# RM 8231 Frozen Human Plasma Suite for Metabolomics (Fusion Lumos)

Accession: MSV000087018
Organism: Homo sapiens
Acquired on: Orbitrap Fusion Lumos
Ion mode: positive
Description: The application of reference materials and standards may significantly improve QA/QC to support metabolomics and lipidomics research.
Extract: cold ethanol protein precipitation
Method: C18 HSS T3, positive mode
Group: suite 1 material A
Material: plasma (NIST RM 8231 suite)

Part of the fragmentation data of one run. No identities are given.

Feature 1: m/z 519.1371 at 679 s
73.0463 22
91.0568 24
149.0441 19
167.0546 41
223.0629 5
225.0415 6
239.0937 10
281.0503 10
283.0292 8
299.0601 100
344.9745 25
359.0261 9
415.0341 11

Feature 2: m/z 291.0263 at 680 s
62.9812 6
67.0539 3
125.9348 69
188.0794 9
211.0693 50
291.0260 100

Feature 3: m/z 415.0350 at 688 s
73.0460 67
80.9470 6
91.0565 96
107.9659 7
313.2028 11
326.9661 9
331.2130 6
344.9749 100
415.0352 24

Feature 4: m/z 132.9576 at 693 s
56.9418 6
68.9816 46
86.9920 79
91.0233 5
104.9070 8
105.0024 100
105.0690 7
119.0180 20
123.0130 15

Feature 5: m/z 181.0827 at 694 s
56.9642 9
84.9588 100
102.9694 12
149.0226 11
163.0383 6

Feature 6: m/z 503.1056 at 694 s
73.0461 35
74.0454 5
91.0566 48
92.0558 8
107.9660 13
149.0438 45
150.0441 13
167.0543 84
168.0548 29
239.0930 13
240.0942 12
281.0519 11
282.0494 8
283.0296 6
284.0300 7
299.0605 86
300.0611 100
344.9736 16
345.9753 37
359.0266 5
360.0266 16
416.0356 25

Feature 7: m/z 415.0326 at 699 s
73.0460 65
80.9469 5
91.0565 96
107.9658 8
313.2040 10
326.9657 8
331.2179 4
344.9748 100
415.0352 22

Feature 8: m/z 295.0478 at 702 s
56.9642 45
57.0694 4
84.9589 7
107.0479 5
179.0368 7
197.0470 9
205.0525 17
207.0676 8
209.0472 7
223.0248 4
223.0629 30
225.0785 14
233.0480 17
241.0737 6
243.0893 5
249.0426 8
251.0578 100
251.0874 5
269.0683 43
295.0482 13

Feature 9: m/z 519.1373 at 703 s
73.0465 22
91.0569 23
149.0443 21
167.0547 47
223.0622 5
225.0423 7
239.0938 10
281.0502 13
283.0294 8
299.0604 100
344.9749 25
359.0267 11
415.0339 10

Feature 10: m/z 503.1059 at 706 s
73.0464 26
91.0568 29
107.9662 9
149.0441 33
167.0546 67
221.0829 4
239.0938 18
281.0504 10
283.0290 6
299.0602 100
344.9745 32
359.0262 13
415.0345 15

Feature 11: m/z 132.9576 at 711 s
56.9418 6
68.9816 44
72.9365 4
86.9920 74
91.0233 5
101.0076 4
104.9070 6
105.0025 100
105.0691 8
119.0181 19
123.0130 15

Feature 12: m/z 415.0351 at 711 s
73.0460 60
80.9471 6
91.0564 100
107.9659 11
313.2035 7
326.9664 5
344.9748 98
415.0351 21

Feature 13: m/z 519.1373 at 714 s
73.0463 20
91.0567 22
107.9661 6
149.0441 19
167.0545 50
223.0618 4
225.0414 7
239.0939 10
281.0506 12
283.0291 6
299.0598 100
344.9738 24
359.0267 10
415.0338 11

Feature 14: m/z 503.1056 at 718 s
73.0464 26
91.0569 30
107.9662 6
149.0442 32
167.0547 67
239.0938 16
281.0505 12
283.0283 6
299.0604 100
344.9747 33
359.0269 12
415.0338 15

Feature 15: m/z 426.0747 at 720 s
57.0694 8
98.1266 6
107.9659 21
304.0173 100
422.9547 7
426.0749 12

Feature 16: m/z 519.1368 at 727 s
73.0464 19
86.0958 6
91.0568 26
149.0440 17
167.0546 46
223.0623 5
225.0415 6
239.0937 11
281.0504 10
283.0287 7
299.0603 100
344.9749 26
359.0268 8
415.0335 10

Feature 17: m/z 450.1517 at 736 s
70.0646 4
98.0955 20
164.0698 10
176.0698 28
203.0687 10
218.1164 18
276.1286 5
276.1588 15
287.0871 6
288.0908 8
289.0851 100

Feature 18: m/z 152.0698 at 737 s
65.0380 12
79.0536 11
80.0488 16
81.0566 17
82.0644 6
83.0484 12
92.0487 35
94.0644 11
95.0483 6
95.0721 6
96.0436 9
96.0800 8
106.0643 14
109.0514 36
110.0593 18
120.0435 26
122.0592 13
123.0669 27
124.0207 7
124.0748 42
134.0591 15
152.0710 100

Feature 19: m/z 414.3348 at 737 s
60.0805 4
73.0460 62
85.0276 9
91.0565 88
142.9374 18
302.1416 5
326.9660 6
344.9749 100
414.3349 44

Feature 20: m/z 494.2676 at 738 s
89.0589 6
142.9375 100
210.1112 16
267.1115 8
285.1222 17
319.1287 10
396.3246 6
397.1407 7
414.3349 19
494.2673 18

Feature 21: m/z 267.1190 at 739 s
197.1062 18
211.1217 6
212.0933 5
225.1010 100
239.1166 32

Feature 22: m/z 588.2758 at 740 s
226.1045 11
227.1160 10
267.1115 12
268.1151 18
269.1194 17
282.1114 10
283.1144 11
284.1174 19
285.1214 43
286.1255 77
287.1299 75
288.1349 52
289.1430 31
290.1483 15
299.1369 46
300.1410 97
301.1442 100
302.1481 51
303.1580 11
553.2411 13
571.2504 77
588.2770 66

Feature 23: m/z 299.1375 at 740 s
120.0799 3
197.1064 5
198.1142 3
211.0856 3
211.1220 8
212.1298 11
224.0935 2
225.1012 15
226.1091 5
239.1168 16
240.1246 13
253.1324 3
254.1157 2
255.1121 2
255.1480 3
257.1275 8
269.1105 3
271.1430 18
281.1271 2
284.1117 2
284.1346 3
299.1389 100

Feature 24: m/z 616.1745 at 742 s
262.2511 12
299.1371 6
499.1508 19
557.1611 6
558.1642 100

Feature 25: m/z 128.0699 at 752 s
55.0538 4
70.0645 100
78.0457 4
82.0644 8
83.0722 5
100.0749 69
102.0456 8

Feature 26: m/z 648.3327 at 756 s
85.0275 5
86.0954 5
184.0719 34
264.2669 14
266.2816 4
282.3144 6
285.1210 5
286.1269 4
299.1371 10
300.1415 7
328.1353 5
397.2682 5
454.2879 7
472.3008 100
495.1887 4
598.2332 5
616.2448 6
648.3321 23

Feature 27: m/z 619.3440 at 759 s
81.0691 4
82.0643 5
238.2516 10
250.2517 100
251.2551 27
264.2668 20
265.2705 5
268.2621 12
269.2661 4

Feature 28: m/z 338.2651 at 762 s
55.0538 97
57.0330 45
57.0694 59
60.8903 27
67.0536 78
69.0692 81
81.0692 93
93.0690 31
95.0846 100
109.1005 37
127.0356 47

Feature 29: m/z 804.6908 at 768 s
86.0957 18
124.9990 10
184.0725 100
185.0759 31
186.0770 23

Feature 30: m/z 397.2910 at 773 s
54.9886 38
57.0692 43
81.0693 100
145.1008 41
159.1163 55
161.1311 71
171.1096 47
197.8402 55
312.0777 68
337.9592 42
